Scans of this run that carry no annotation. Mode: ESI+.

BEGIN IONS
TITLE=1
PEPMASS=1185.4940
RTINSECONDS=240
197.095 1
295.223 1
298.235 1
503.287 1
564.296 1
597.322 1
655.388 1
674.238 1
683.343 1
765.353 1
825.387 1
885.388 1
945.431 1
946.405 1
1005.440 1
1006.437 2
1028.924 1
1065.455 3
1065.683 1
1066.460 3
1125.473 7
1126.477 4
1127.489 2
1128.477 1
1135.121 1
1181.542 1
1183.143 1
1185.495 100
END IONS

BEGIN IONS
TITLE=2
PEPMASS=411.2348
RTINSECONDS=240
123.075 4
127.105 3
149.055 7
163.108 4
166.087 3
189.008 3
205.109 3
227.152 4
254.111 3
267.052 4
272.209 3
281.171 4
284.024 3
315.236 4
322.140 3
334.096 3
339.145 3
351.258 4
375.246 4
391.097 3
392.305 3
393.167 5
393.263 4
404.231 3
409.230 6
409.258 7
409.338 4
411.234 100
END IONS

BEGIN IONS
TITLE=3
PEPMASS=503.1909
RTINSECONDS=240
99.041 1
105.026 3
117.086 1
149.056 100
150.060 9
151.062 1
193.083 18
194.088 4
293.099 7
294.108 1
334.096 2
337.129 11
338.134 2
501.284 2
501.326 3
END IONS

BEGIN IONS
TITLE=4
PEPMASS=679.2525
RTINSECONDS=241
146.095 3
177.107 4
265.155 3
271.071 3
272.074 4
337.105 57
337.233 4
338.108 19
339.253 4
363.124 8
363.208 4
363.247 3
364.124 4
365.137 100
365.229 13
366.138 27
366.231 3
367.150 4
367.216 6
368.146 3
368.245 3
369.246 4
626.336 3
676.369 3
677.259 3
677.306 4
677.331 5
677.439 27
END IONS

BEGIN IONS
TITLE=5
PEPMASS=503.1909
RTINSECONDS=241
102.062 3
105.027 8
149.056 100
150.059 16
163.075 8
164.078 3
193.083 31
233.075 6
253.251 3
274.092 3
285.149 3
293.106 8
297.259 3
334.113 3
337.133 13
342.097 3
343.166 6
345.204 4
347.216 3
363.685 3
371.185 5
371.239 3
373.221 4
389.214 5
390.207 4
483.305 3
501.264 3
501.320 11
END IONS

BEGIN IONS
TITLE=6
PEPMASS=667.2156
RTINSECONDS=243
123.073 1
166.090 1
169.086 1
188.104 1
221.137 1
233.078 4
335.212 2
337.104 100
337.232 6
338.107 25
339.113 2
339.250 5
340.255 1
351.214 1
353.096 10
354.103 5
355.222 2
371.205 1
373.229 2
374.237 1
511.155 1
664.378 1
664.438 1
665.361 3
665.429 3
END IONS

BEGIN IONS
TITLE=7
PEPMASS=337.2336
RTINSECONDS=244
335.222 8
337.234 100
END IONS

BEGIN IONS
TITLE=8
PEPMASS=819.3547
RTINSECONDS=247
195.109 3
205.099 3
265.096 6
277.045 3
303.152 3
333.161 4
401.209 10
416.951 3
417.223 3
431.237 3
457.255 3
459.227 3
487.313 3
493.259 3
505.316 4
506.315 3
507.288 4
519.239 3
549.839 3
699.328 3
724.419 3
759.333 16
760.331 5
815.496 7
815.980 9
816.492 7
817.442 9
819.350 100
END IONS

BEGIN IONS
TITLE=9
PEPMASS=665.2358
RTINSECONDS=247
227.128 2
240.091 1
287.162 1
303.215 1
333.220 1
337.104 64
337.233 3
338.106 13
339.110 2
351.120 100
351.210 2
352.122 24
353.128 5
384.156 1
391.244 1
427.234 1
599.282 1
662.361 1
663.328 2
663.375 2
663.421 3
END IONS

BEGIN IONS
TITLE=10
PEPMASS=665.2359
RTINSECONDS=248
149.058 1
188.110 1
227.123 1
333.199 1
334.206 2
335.126 2
337.104 84
337.234 1
338.109 14
339.106 3
351.119 100
352.124 25
353.130 3
357.148 2
371.211 1
399.247 1
484.361 1
619.343 2
641.416 1
662.389 3
663.333 3
663.422 5
END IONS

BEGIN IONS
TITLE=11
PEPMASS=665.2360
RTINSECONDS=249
143.091 2
202.116 2
301.837 2
335.119 2
337.104 63
337.232 2
338.108 17
339.105 4
348.231 2
351.068 2
351.120 100
351.233 2
352.123 27
353.132 4
355.157 3
357.146 2
365.184 2
405.279 2
433.279 3
437.220 2
603.415 3
604.411 3
661.401 2
661.911 3
662.346 4
662.603 3
663.331 4
663.425 28
END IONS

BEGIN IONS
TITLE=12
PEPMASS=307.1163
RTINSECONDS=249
81.064 9
95.045 14
99.075 17
105.024 10
107.087 8
113.093 22
121.097 14
149.057 25
151.072 10
165.070 10
165.091 12
171.099 14
179.103 14
193.119 83
221.154 8
243.209 9
245.182 8
245.233 10
249.128 9
252.061 8
267.094 11
270.183 9
273.179 14
284.108 8
291.195 100
292.195 27
294.138 10
305.199 14
END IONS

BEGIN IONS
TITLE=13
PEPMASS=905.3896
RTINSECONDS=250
132.086 3
147.130 3
195.117 4
236.137 3
237.170 3
261.142 3
425.220 7
440.205 3
507.296 5
545.267 3
551.252 3
572.757 3
574.402 4
597.329 3
611.346 4
613.286 3
732.411 3
773.166 3
785.348 11
845.372 14
847.373 5
901.397 4
902.414 3
902.544 4
902.839 3
903.037 5
903.530 5
905.387 100
END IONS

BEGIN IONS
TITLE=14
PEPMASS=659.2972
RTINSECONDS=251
177.108 2
221.111 2
229.088 2
273.101 2
275.186 2
293.227 1
323.194 3
335.224 2
337.101 14
338.109 9
343.151 1
345.180 100
346.100 1
346.181 28
347.184 3
365.136 2
381.197 2
480.324 2
503.800 2
509.796 1
603.403 2
639.342 2
656.040 2
656.431 1
657.292 1
657.342 3
657.377 4
657.436 2
END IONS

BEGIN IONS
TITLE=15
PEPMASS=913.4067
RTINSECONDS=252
105.065 4
137.045 4
295.170 10
355.189 6
357.146 7
415.210 7
475.228 6
506.786 4
533.312 6
541.317 4
551.393 4
565.305 4
609.317 4
616.267 5
625.366 5
641.375 4
821.495 5
853.379 6
854.378 4
856.436 4
883.894 4
909.533 9
910.509 4
911.041 6
911.398 5
911.513 6
911.589 4
913.403 100
END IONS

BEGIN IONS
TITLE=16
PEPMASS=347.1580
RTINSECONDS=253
93.065 4
163.072 4
179.075 3
181.152 4
192.133 3
207.098 3
207.138 4
209.051 3
217.195 5
229.085 4
229.122 4
230.122 3
264.729 5
270.221 4
271.108 4
282.166 6
290.127 6
291.091 29
291.270 4
295.127 4
310.271 6
310.671 4
327.300 4
332.111 4
345.145 5
345.178 15
345.210 8
347.157 100
END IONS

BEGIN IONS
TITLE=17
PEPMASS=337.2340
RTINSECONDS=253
335.220 25
337.236 100
END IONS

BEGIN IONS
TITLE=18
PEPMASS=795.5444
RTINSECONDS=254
87.038 4
124.076 2
337.104 2
347.196 3
365.132 2
367.211 2
449.262 2
479.205 7
479.279 2
479.318 3
480.207 2
481.223 3
501.236 2
525.287 2
528.259 3
689.968 2
701.706 2
735.452 3
770.456 3
791.465 2
791.524 2
792.403 4
792.471 9
792.965 4
793.341 2
793.442 7
793.980 2
795.544 100
END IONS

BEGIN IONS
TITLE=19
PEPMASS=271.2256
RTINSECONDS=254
81.061 13
83.079 15
85.055 8
86.098 7
95.082 8
97.093 9
101.092 7
111.110 12
115.063 7
121.096 33
123.111 21
125.131 9
133.098 10
137.093 9
157.110 9
158.187 30
165.157 10
176.019 9
179.139 11
207.205 8
217.195 30
225.225 29
226.229 21
235.207 16
240.101 8
253.211 39
263.089 7
271.225 100
END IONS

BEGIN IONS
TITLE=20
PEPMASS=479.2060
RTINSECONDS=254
121.094 2
125.047 2
129.065 2
141.087 2
149.054 4
181.075 3
181.117 2
187.152 3
199.080 2
199.096 3
211.126 3
237.116 2
243.158 2
253.072 3
268.197 2
303.232 3
321.107 2
331.164 3
343.264 2
355.295 3
402.232 3
441.347 3
443.313 3
451.380 2
462.337 3
477.229 3
477.283 15
479.204 100
END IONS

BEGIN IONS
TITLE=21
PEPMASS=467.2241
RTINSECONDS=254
127.101 6
133.099 5
137.067 6
149.053 9
153.122 7
165.078 5
183.090 6
186.138 7
189.104 7
209.086 11
251.098 7
257.196 5
307.125 5
325.241 6
327.156 5
327.202 9
333.158 6
349.215 5
366.229 9
374.691 7
407.206 15
410.285 5
447.271 6
449.287 7
450.306 8
451.341 8
465.284 23
467.224 100
END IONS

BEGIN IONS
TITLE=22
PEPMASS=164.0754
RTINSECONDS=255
77.030 1
85.059 1
105.028 100
106.031 11
106.913 1
152.091 1
164.075 27
END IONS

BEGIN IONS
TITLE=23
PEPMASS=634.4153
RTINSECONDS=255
89.055 3
133.080 9
142.085 5
154.081 8
163.071 11
172.109 4
241.145 3
291.190 6
291.226 6
294.211 3
324.212 4
347.161 4
365.136 100
366.140 13
424.346 6
436.342 8
454.352 52
455.353 14
460.726 3
463.717 4
472.369 13
473.368 7
616.420 6
631.371 4
631.425 4
632.372 49
632.712 4
632.878 20
END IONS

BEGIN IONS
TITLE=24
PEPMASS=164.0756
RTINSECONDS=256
91.048 2
105.028 100
106.032 13
164.075 25
END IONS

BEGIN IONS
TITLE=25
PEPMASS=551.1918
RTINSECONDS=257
102.062 1
105.028 4
133.078 1
149.056 100
150.060 11
151.061 2
163.076 2
177.095 1
193.084 32
194.087 4
341.102 8
342.105 2
343.102 1
362.137 1
385.126 3
515.374 1
548.380 5
549.306 2
549.351 1
549.382 2
END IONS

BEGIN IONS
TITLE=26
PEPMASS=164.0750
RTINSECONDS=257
105.028 100
106.031 6
119.080 2
164.075 25
END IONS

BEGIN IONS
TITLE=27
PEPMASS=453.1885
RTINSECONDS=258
125.090 1
155.064 1
155.109 1
163.131 2
217.103 1
255.164 1
262.145 1
279.227 1
305.087 1
316.154 1
317.196 1
319.189 1
329.174 1
331.155 1
339.226 1
348.109 1
348.191 1
391.257 1
415.295 2
421.222 1
422.731 1
435.298 2
450.283 1
450.317 1
451.170 1
451.265 3
451.301 2
453.188 100
END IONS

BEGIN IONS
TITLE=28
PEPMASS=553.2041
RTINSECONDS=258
87.038 1
89.055 1
124.074 1
133.082 4
144.073 1
149.056 16
150.062 1
166.088 2
188.100 1
193.085 5
194.086 2
219.116 1
227.190 1
254.143 2
257.094 1
290.195 1
333.092 5
334.096 1
367.244 1
385.164 1
549.816 2
550.069 3
550.321 2
550.641 2
551.319 11
551.565 6
551.655 5
553.205 100
END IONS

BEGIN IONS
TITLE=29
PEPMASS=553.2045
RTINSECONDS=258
89.053 2
102.062 1
106.044 1
121.066 1
124.076 2
133.082 4
144.072 1
146.090 1
149.055 4
149.089 1
166.085 1
177.108 2
210.119 1
221.137 1
247.202 1
333.093 4
341.102 1
388.303 2
389.314 2
431.165 2
550.005 1
550.316 1
550.354 1
551.250 1
551.323 12
551.566 3
551.657 9
553.204 100
END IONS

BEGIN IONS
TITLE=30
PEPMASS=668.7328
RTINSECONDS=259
85.095 4
89.054 7
117.086 3
124.076 2
133.082 10
144.071 4
147.075 4
166.088 4
177.112 10
188.097 5
210.117 3
221.135 4
232.128 5
243.146 2
247.206 6
291.232 5
311.205 3
311.699 2
335.256 2
365.133 2
407.201 6
451.231 3
495.260 3
661.392 2
665.378 2
666.723 10
667.068 16
668.725 100
END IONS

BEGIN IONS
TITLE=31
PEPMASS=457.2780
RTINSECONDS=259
105.067 2
133.079 2
147.114 3
162.102 2
189.076 2
201.125 2
231.110 2
247.171 2
251.163 2
263.101 2
269.187 2
273.116 2
283.169 2
285.082 2
295.247 2
297.146 2
297.205 2
299.200 2
399.130 2
423.333 2
438.333 2
439.317 3
454.193 7
455.193 6
455.248 2
455.294 3
455.341 5
457.278 100
END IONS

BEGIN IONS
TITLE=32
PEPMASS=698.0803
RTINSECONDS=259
89.054 7
101.054 6
127.143 5
133.081 15
144.072 8
163.073 5
165.088 6
166.083 8
177.108 9
188.103 4
232.128 14
243.151 5
247.202 7
276.159 6
291.227 7
311.202 6
353.174 6
399.182 7
451.230 5
580.684 5
695.060 5
695.124 5
695.325 9
695.430 5
695.718 5
696.063 13
696.426 34
698.078 100
END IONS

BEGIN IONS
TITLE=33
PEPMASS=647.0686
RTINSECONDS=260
80.048 12
87.041 9
89.053 62
102.062 10
117.086 10
121.059 16
124.077 33
133.082 100
146.090 14
155.095 16
165.087 10
166.089 15
177.110 57
188.102 16
199.124 25
221.138 28
232.130 11
247.204 20
265.165 13
291.231 28
309.188 9
311.202 11
333.216 11
355.227 9
451.230 15
495.259 16
645.031 10
645.402 11
END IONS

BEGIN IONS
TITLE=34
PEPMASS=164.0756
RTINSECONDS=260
105.028 100
106.032 10
164.076 38
END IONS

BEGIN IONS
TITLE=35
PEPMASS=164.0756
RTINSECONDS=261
91.049 1
105.028 100
106.032 10
164.075 38
END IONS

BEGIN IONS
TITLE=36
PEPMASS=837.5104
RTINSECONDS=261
87.039 2
89.053 4
124.078 1
133.082 8
146.090 1
155.095 2
165.086 1
168.104 1
175.095 1
177.109 6
188.099 1
199.125 1
221.136 3
243.149 2
247.205 3
265.165 2
291.231 4
292.232 1
311.203 1
335.259 1
804.495 1
804.998 1
805.504 1
827.013 1
834.490 4
835.020 13
835.525 13
837.501 100
END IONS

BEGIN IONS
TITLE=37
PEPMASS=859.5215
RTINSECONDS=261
87.037 1
89.054 2
131.064 1
133.082 8
144.075 1
165.089 1
166.088 1
175.093 2
177.109 5
188.099 1
199.124 1
221.137 2
232.128 1
243.149 1
247.202 2
265.162 3
291.232 3
309.191 1
335.252 1
451.230 1
816.453 1
826.512 2
827.010 1
827.506 2
856.502 3
857.031 12
857.538 15
859.514 100
END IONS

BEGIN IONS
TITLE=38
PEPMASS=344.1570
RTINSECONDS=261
105.028 13
163.072 100
164.075 10
END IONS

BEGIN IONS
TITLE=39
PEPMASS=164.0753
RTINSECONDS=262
105.028 100
106.032 10
164.076 39
END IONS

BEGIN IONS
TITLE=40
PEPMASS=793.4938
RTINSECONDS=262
87.038 21
89.053 51
117.086 9
121.061 8
124.077 13
131.065 13
133.082 95
146.091 9
155.095 18
165.088 9
175.094 17
177.109 75
199.123 21
210.114 7
219.120 8
221.138 43
243.150 28
247.203 21
265.163 21
287.178 15
291.230 39
292.236 8
309.193 9
335.260 10
760.971 10
790.462 31
790.992 100
791.497 93
END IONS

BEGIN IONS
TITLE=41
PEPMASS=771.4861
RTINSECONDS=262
87.038 23
89.054 55
117.087 13
121.060 10
124.077 19
131.066 14
133.082 100
146.091 11
155.096 25
165.088 13
175.094 16
177.110 83
199.125 20
209.113 11
219.120 10
221.137 57
243.149 30
247.205 26
265.163 33
291.231 53
292.235 10
309.188 14
335.255 11
708.922 9
768.453 43
768.980 77
769.485 81
769.985 36
END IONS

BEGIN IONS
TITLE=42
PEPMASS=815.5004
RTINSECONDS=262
87.038 2
89.054 5
133.082 10
144.072 1
146.092 1
155.095 1
165.090 2
166.087 1
175.094 2
177.109 8
199.123 2
210.115 2
221.137 4
243.149 2
247.205 2
254.143 1
265.162 4
291.229 6
309.188 2
335.258 1
451.232 2
782.485 2
782.988 2
783.481 2
812.481 6
813.009 14
813.507 15
815.488 100
END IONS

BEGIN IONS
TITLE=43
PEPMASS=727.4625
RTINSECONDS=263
87.038 17
89.054 47
102.062 10
117.086 10
121.061 12
124.076 11
127.143 11
131.066 15
133.082 100
146.091 11
155.096 29
165.087 16
175.094 19
177.109 89
199.123 36
209.114 10
221.136 64
243.151 37
247.205 20
265.164 36
287.178 11
291.230 41
292.232 10
335.257 11
724.428 26
724.951 56
725.456 44
725.961 17
END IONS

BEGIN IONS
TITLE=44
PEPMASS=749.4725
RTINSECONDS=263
87.038 12
89.054 53
102.063 10
121.060 11
124.076 18
127.146 9
131.066 16
133.082 100
146.091 13
155.096 19
165.088 14
175.094 21
177.110 88
199.123 24
221.136 51
243.150 27
247.205 28
265.164 32
287.178 10
291.231 45
292.232 12
309.189 15
335.256 13
353.215 11
746.439 48
746.960 64
747.469 63
747.969 28
END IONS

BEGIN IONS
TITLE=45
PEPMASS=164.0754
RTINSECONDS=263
91.048 2
105.028 100
106.032 9
164.076 28
END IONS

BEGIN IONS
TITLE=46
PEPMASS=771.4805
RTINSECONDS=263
87.038 10
89.054 48
102.061 13
121.061 16
124.076 11
131.066 19
133.082 100
155.096 24
165.088 19
166.087 10
175.093 18
177.109 73
188.102 13
199.122 20
221.139 46
243.151 31
247.205 24
265.163 26
287.177 13
291.231 39
292.233 10
309.193 12
335.257 17
738.451 12
738.971 19
768.449 41
768.978 93
769.479 78
END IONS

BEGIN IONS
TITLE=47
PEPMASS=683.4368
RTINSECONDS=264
85.095 11
87.038 14
89.054 58
102.062 12
121.060 14
124.076 12
131.066 14
133.082 100
146.089 11
155.096 30
165.088 21
175.094 13
177.110 99
199.123 41
209.114 13
221.136 67
243.150 43
247.204 21
265.163 31
287.178 13
291.231 46
292.234 14
309.191 12
335.257 14
680.399 26
680.923 50
681.429 33
681.934 13
END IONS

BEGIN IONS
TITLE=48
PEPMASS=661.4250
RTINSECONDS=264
85.094 10
87.038 14
89.054 47
102.063 11
121.060 14
124.077 13
131.065 14
133.082 100
146.089 14
155.096 30
165.087 24
175.093 10
177.110 87
199.124 31
209.115 10
221.138 44
243.150 32
247.204 21
265.161 22
287.176 10
291.231 45
292.236 12
335.257 10
365.135 22
658.387 24
658.910 21
659.412 26
659.917 10
END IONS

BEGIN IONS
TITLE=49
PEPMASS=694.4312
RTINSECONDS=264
87.038 13
89.053 51
133.082 100
144.073 29
165.088 18
166.087 31
177.109 59
188.100 37
210.114 27
221.135 25
232.130 45
247.204 33
254.140 24
276.155 26
289.188 14
291.232 47
298.169 16
311.202 24
311.702 15
333.217 26
335.257 14
355.225 18
407.202 27
451.231 28
495.256 19
691.395 26
691.898 18
694.433 45
END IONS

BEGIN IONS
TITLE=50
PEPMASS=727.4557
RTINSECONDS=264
87.038 14
89.054 47
121.062 11
127.145 10
131.066 15
133.081 90
146.089 18
155.096 25
165.088 12
166.088 10
168.104 10
175.092 18
177.109 72
199.124 32
209.114 10
221.137 63
243.150 28
247.205 24
265.163 30
291.232 36
309.192 10
335.256 14
353.219 9
694.433 11
694.932 13
724.425 42
724.955 100
725.456 70
END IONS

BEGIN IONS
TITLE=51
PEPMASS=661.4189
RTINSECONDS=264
85.095 10
87.038 16
89.054 50
102.062 10
121.060 14
124.076 16
127.143 8
131.065 12
133.082 100
146.090 9
155.096 26
165.087 18
175.095 9
177.109 86
199.123 41
209.113 10
221.136 68
243.150 33
247.204 18
265.164 27
291.231 41
309.191 9
335.258 11
365.135 11
650.405 9
658.386 28
658.915 56
659.415 39
END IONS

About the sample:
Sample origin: Homo sapiens
MS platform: maXis
Sample: clinical group: healthy; material: skin
Data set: DrugMetabolism
Tags: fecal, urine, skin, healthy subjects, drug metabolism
